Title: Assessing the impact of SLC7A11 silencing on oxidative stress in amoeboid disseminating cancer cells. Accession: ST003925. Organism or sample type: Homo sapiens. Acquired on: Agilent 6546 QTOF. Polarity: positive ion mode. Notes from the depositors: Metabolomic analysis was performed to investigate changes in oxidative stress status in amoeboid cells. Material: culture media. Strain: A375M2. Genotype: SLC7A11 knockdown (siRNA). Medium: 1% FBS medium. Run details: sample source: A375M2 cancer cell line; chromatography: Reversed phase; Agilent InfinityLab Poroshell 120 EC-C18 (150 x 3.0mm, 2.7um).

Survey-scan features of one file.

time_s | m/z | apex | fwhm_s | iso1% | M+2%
774 | 1222.922 | 9.1e3 | 7 | - | -
774 | 1227.592 | 9.1e3 | 6 | - | -
774 | 1074.392 | 8.7e3 | 5 | - | -
774 | 1429.384 | 8.2e3 | 5 | - | -
774 | 1225.876 | 8.1e3 | 4 | - | -
774 | 953.469 | 7.9e3 | 6 | - | -
774 | 1227.605 | 7.5e3 | 5 | - | -
774 | 1247.299 | 7.4e3 | 9 | - | -
774 | 1197.873 | 7.0e3 | 4 | - | -
774 | 953.242 | 6.9e3 | 4 | - | -
774 | 1455.028 | 6.8e3 | 5 | - | -
774 | 1455.048 | 5.8e3 | 7 | - | -
775 | 291.115 | 1.5e4 | 6 | - | -
775 | 951.036 | 1.3e4 | 7 | - | -
775 | 1429.546 | 9.1e3 | 7 | 102 | -
775 | 1074.270 | 8.8e3 | 5 | - | -
775 | 1225.185 | 8.2e3 | 6 | - | -
775 | 1429.039 | 7.8e3 | 5 | 163 | -
775 | 1222.499 | 7.3e3 | 7 | - | -
775 | 1247.330 | 6.7e3 | 8 | - | -
775 | 209.113 | 6.6e3 | 4 | - | -
775 | 1455.331 | 5.9e3 | 7 | - | -
777 | 581.163 | 1.5e4 | 12 | - | -
777 | 1446.367 | 8.9e3 | 13 | - | -
777 | 1245.324 | 7.0e3 | 9 | - | -
777 | 964.811 | 6.5e3 | 8 | - | -
777 | 603.143 | 5.8e3 | 6 | - | -
778 | 1240.320 | 1.5e4 | 12 | - | -
778 | 1239.881 | 1.2e4 | 12 | - | -
778 | 1085.034 | 1.1e4 | 9 | 72 | -
778 | 1239.756 | 1.0e4 | 10 | 57 | -
778 | 1084.908 | 6.9e3 | 8 | 165 | -
778 | 1243.609 | 6.5e3 | 6 | - | -
778 | 1447.219 | 6.5e3 | 6 | - | -
779 | 1240.040 | 1.8e4 | 11 | - | -
779 | 1085.162 | 1.7e4 | 9 | - | -
779 | 1240.478 | 1.6e4 | 9 | - | -
779 | 1239.893 | 1.5e4 | 11 | - | -
779 | 1085.282 | 1.5e4 | 8 | - | -
779 | 1446.549 | 1.2e4 | 10 | - | -
779 | 1085.405 | 1.2e4 | 10 | - | -
779 | 1240.601 | 8.7e3 | 7 | - | -
779 | 1446.572 | 7.5e3 | 9 | - | -
780 | 1240.183 | 1.9e4 | 9 | - | -
780 | 1240.340 | 1.4e4 | 8 | - | -
780 | 1239.909 | 1.1e4 | 12 | - | -
780 | 425.129 | 1.1e4 | 8 | - | -
780 | 1085.536 | 1.1e4 | 10 | - | -
780 | 1450.378 | 8.6e3 | 9 | - | -
780 | 1446.522 | 7.8e3 | 8 | - | -
780 | 1446.864 | 7.0e3 | 9 | - | -
780 | 1243.030 | 6.2e3 | 6 | - | -
780 | 1243.182 | 5.8e3 | 9 | - | -
780 | 1450.540 | 5.7e3 | 11 | - | -
780 | 1450.216 | 5.5e3 | 7 | - | -
781 | 1085.296 | 1.3e4 | 9 | - | -
781 | 1240.462 | 1.3e4 | 13 | - | -
781 | 1446.884 | 1.0e4 | 7 | - | -
781 | 1446.387 | 7.3e3 | 15 | 137 | -
782 | 277.135 | 1.1e4 | 5 | - | -
782 | 1240.071 | 8.8e3 | 8 | - | -
782 | 1239.921 | 7.7e3 | 6 | - | -
782 | 1085.308 | 7.6e3 | 5 | - | -
783 | 1243.468 | 6.2e3 | 8 | - | -
787 | 371.234 | 2.4e4 | 6 | - | -
789 | 1258.039 | 6.2e3 | 10 | - | -
792 | 389.243 | 8.2e3 | 13 | - | -
797 | 1240.052 | 6.2e3 | 4 | - | -
804 | 338.151 | 1.1e4 | 5 | - | -
805 | 389.107 | 2.3e4 | 7 | - | -
805 | 217.060 | 5.6e3 | 4 | - | -
806 | 346.252 | 3.3e4 | 5 | - | -
806 | 290.112 | 1.7e4 | 6 | - | -
806 | 118.918 | 1.2e4 | 34 | - | -
806 | 272.102 | 5.7e3 | 5 | - | -
807 | 287.300 | 8.3e3 | 5 | - | -
807 | 336.185 | 6.5e3 | 4 | - | -
808 | 269.130 | 8.8e3 | 7 | - | -
809 | 627.640 | 5.8e3 | 24 | - | -
810 | 190.082 | 1.1e4 | 5 | - | -
811 | 371.234 | 2.7e4 | 5 | - | -
813 | 130.062 | 7.6e3 | 5 | - | -
813 | 724.967 | 7.0e3 | 7 | - | -
814 | 1041.232 | 4.1e4 | 7 | 61 | 32
814 | 735.138 | 3.4e4 | 7 | 47 | 21
814 | 358.123 | 3.2e4 | 7 | - | -
814 | 883.100 | 3.0e4 | 7 | 37 | 22
814 | 239.075 | 2.8e4 | 7 | - | -
814 | 142.029 | 2.4e4 | 7 | - | -
814 | 1069.230 | 2.1e4 | 7 | 58 | 37
814 | 707.141 | 2.1e4 | 7 | 43 | -
814 | 345.051 | 2.1e4 | 7 | - | -
814 | 251.111 | 1.9e4 | 7 | 27 | -
814 | 532.079 | 1.7e4 | 5 | 37 | -
814 | 346.084 | 1.6e4 | 7 | 55 | -
814 | 494.132 | 1.4e4 | 7 | - | -
814 | 1375.321 | 1.4e4 | 5 | 67 | 61
814 | 433.590 | 1.3e4 | 5 | 68 | -
814 | 1063.213 | 1.3e4 | 6 | 56 | -
814 | 753.144 | 1.2e4 | 7 | 43 | -
